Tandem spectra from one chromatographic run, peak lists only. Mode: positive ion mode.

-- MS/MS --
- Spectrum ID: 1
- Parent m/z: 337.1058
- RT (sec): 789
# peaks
124.0645  7
165.9250  6
167.0466  7
190.9009  11
198.0812  6
264.8352  8
279.0216  11
300.8060  8
335.2591  8
337.1068  100

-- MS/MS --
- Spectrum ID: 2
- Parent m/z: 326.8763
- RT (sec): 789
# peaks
90.9793  31
158.9640  36
215.8887  26
228.8999  31
238.8770  22
239.0717  48
261.8958  100
263.8548  23
263.8936  33
279.9066  68

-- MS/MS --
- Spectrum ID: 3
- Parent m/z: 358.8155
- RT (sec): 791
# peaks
80.9446  26
90.9755  30
111.0420  24
163.0721  22
190.9057  100
207.0026  25
208.0333  23
225.0907  23
298.0863  24
351.9027  26

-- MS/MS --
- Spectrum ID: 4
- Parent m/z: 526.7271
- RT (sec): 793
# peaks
190.9037  100
191.9045  10
192.8769  9
192.9086  23
208.9131  24
226.9487  16
267.0095  10
358.1371  8
506.4785  8
523.5994  15

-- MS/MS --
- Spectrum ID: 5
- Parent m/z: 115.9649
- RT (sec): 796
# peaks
92.9475  24
115.9636  100

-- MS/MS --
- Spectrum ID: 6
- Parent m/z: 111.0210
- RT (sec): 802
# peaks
88.0050  70
88.9961  7
97.0101  100
98.0041  10
100.0143  28
101.0069  5
106.0155  55
107.0129  26
109.0174  22
111.0221  16

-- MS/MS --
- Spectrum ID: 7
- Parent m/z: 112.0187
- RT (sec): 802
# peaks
88.0050  35
89.0018  19
91.0112  6
94.0009  7
97.0101  100
98.0087  58
106.0153  60
107.0147  16
109.0180  15
110.0114  8

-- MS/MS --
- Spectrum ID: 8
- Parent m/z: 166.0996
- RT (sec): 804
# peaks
84.0430  13
120.0823  9
122.0999  7
124.0883  100
125.0847  33
147.0950  10
147.9478  5
166.1019  74

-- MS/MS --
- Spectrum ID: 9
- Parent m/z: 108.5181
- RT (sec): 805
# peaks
108.0832  27
108.5178  100
108.8351  18

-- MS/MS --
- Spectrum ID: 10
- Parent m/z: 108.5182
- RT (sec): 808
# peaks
98.9512  100

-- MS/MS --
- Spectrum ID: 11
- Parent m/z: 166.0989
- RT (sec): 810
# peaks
83.0589  5
122.0613  8
124.0349  6
124.0881  37
125.0817  26
126.0652  13
147.0766  6
148.0770  8
166.0988  100

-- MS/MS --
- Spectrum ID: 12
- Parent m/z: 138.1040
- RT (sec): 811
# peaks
80.9494  11
96.0584  5
110.0706  11
116.9749  9
119.9717  3
120.0532  5
122.0717  5
123.0743  7
138.1038  100

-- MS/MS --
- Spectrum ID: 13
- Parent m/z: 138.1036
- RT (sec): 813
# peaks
80.9469  14
98.0688  8
109.0993  7
110.0763  10
111.0548  13
116.9746  13
122.0653  6
138.1048  100

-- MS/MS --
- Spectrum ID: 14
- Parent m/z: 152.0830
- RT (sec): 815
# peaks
84.0591  20
110.0692  16
111.0214  19
119.0661  15
122.0583  14
133.0785  15
134.0621  17
134.0795  15
138.0996  18
152.0852  100

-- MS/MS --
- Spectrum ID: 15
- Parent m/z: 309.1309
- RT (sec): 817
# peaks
80.9475  8
111.1193  10
123.0961  11
132.1053  19
140.0690  9
140.9044  9
165.0951  8
240.9048  9
307.2504  10
309.1313  100

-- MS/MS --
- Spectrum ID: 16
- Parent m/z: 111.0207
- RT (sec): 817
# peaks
88.0036  38
89.0037  30
96.9935  16
97.0090  100
98.0056  49
100.0106  18
101.0120  18
106.0150  57
109.0205  35
111.0216  46

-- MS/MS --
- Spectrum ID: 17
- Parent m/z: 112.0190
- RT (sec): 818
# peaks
78.9933  12
88.0024  69
89.0035  21
97.0103  100
98.0076  74
99.0055  18
106.0150  73
107.0147  70
109.0190  45
112.0192  12

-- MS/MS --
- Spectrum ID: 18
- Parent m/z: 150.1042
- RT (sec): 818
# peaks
80.9469  22
84.0544  14
88.0772  7
110.0796  20
120.0287  16
150.1029  100

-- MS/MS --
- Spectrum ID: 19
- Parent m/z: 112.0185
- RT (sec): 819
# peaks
78.9986  9
88.0056  28
97.0099  100
98.0080  24
100.0155  9
106.0138  76
107.0139  27
109.0022  9
109.0178  10
110.0172  10

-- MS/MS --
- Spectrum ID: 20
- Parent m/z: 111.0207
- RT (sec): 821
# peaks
88.0051  35
88.0835  7
97.0095  100
98.0083  22
99.8926  6
106.0157  75
107.0140  26
108.8560  6
109.0173  24
111.0209  6

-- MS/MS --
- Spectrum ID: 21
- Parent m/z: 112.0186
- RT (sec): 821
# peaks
78.9984  11
88.0043  51
89.0032  12
97.0102  100
98.0077  70
100.0130  36
104.0289  16
106.0141  87
107.0127  60
110.0188  10

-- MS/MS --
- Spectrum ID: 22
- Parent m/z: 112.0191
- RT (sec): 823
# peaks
78.9980  12
97.0109  100
98.0082  38
99.0068  11
100.0116  13
101.0112  15
106.0152  38
107.0120  12
109.0213  30
110.0163  9

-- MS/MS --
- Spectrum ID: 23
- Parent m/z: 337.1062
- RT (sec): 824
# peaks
80.9432  15
158.9659  11
184.9053  18
190.9053  14
200.9815  17
204.9007  10
208.9073  12
231.8566  10
335.1885  16
337.1064  100

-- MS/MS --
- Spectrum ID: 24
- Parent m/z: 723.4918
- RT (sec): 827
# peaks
148.9987  29
467.2461  5
576.5010  10
595.4763  9
597.4918  11
598.4769  7
598.5116  5
601.5162  8
721.4789  9
723.4924  100

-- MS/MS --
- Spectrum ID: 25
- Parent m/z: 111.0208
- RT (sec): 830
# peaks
88.0042  100
89.0054  11
97.0113  91
98.0085  8
100.0044  11
101.0127  8
106.0145  27
107.0143  8
109.0175  22
111.0211  19

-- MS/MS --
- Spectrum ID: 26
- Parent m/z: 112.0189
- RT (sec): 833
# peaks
88.0059  13
97.0105  100
98.0084  30
99.0083  10
100.0184  10
101.0113  14
106.0164  58
107.0121  44
109.0189  29
110.0173  11

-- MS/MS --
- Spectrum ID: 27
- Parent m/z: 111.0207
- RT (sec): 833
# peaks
88.0039  15
88.9991  6
97.0113  74
98.0082  14
106.0155  100
107.0001  4
107.0140  8
109.0193  15
111.0238  12

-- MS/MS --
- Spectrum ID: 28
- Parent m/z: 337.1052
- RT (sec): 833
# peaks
90.9759  9
111.9946  10
135.0047  9
135.1153  14
178.9222  9
197.0468  8
223.1839  11
275.1674  9
335.2106  18
337.1068  100

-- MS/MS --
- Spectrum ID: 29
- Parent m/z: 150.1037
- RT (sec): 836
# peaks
80.9469  24
82.9460  10
83.0614  7
107.0600  11
109.0791  8
110.0948  6
111.0887  9
121.0899  11
136.0992  7
150.1045  100

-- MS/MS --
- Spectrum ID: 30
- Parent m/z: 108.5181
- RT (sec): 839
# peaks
107.9679  19
108.0596  81
108.0833  100

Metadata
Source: Citrus sinensis
MS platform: maXis 4G
Preparation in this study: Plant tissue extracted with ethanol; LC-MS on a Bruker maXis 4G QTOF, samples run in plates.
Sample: genotype: rootstock: Swingle; strain: Hamlin; hlb disease rating: 1; health: Survivor; material: Budwood
Data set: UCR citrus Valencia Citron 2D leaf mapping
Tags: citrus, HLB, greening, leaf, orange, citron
